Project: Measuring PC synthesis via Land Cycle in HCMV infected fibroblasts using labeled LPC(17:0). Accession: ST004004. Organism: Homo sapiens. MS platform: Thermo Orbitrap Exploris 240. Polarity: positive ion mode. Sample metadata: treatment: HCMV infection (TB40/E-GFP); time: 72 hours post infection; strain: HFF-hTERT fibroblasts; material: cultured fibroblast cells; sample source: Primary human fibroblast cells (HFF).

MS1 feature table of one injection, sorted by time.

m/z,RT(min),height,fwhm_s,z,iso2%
341.269,7.89,1.7e5,11,-,-
847.688,7.90,4.7e5,5,1,-
830.521,7.90,2.1e5,3,-,-
1560.096,7.90,2.0e5,4,1,-
783.608,7.90,1.4e5,17,-,-
806.604,7.90,1.3e5,8,-,-
1536.095,7.92,2.4e5,6,-,-
765.609,7.92,2.2e5,11,-,-
852.502,7.92,2.1e5,6,-,-
875.509,7.92,1.8e5,4,-,-
498.400,7.92,1.5e5,10,-,-
685.616,7.92,1.4e5,6,-,-
845.608,7.92,1.4e5,17,-,-
528.410,7.92,1.3e5,10,-,-
763.727,7.93,4.4e5,3,1,-
772.610,7.93,3.1e5,9,-,-
684.589,7.93,3.1e5,3,-,-
858.519,7.93,3.0e5,6,1,-
1365.900,7.93,2.9e5,3,-,-
563.464,7.93,2.8e5,4,-,-
558.509,7.93,2.5e5,4,-,-
1148.802,7.93,2.2e5,4,-,-
572.488,7.93,2.1e5,28,-,-
642.603,7.93,2.1e5,4,-,-
704.522,7.93,1.6e5,15,-,-
806.506,7.93,1.5e5,4,-,-
517.447,7.93,1.3e5,15,-,-
523.472,7.94,2.6e5,5,-,-
380.352,7.94,1.9e5,9,-,-
1170.784,7.94,1.5e5,3,1,-
251.164,7.94,1.4e5,14,-,-
761.219,7.94,1.3e5,6,-,-
841.575,7.94,1.1e5,5,-,-
469.220,7.94,8.6e4,6,-,-
1221.345,7.96,2.6e5,3,1,-
822.538,7.97,2.4e5,5,1,-
840.548,7.97,2.3e5,3,-,-
877.572,7.97,1.4e5,6,-,-
902.584,7.98,2.1e5,20,-,-
306.277,7.98,1.2e5,4,-,-
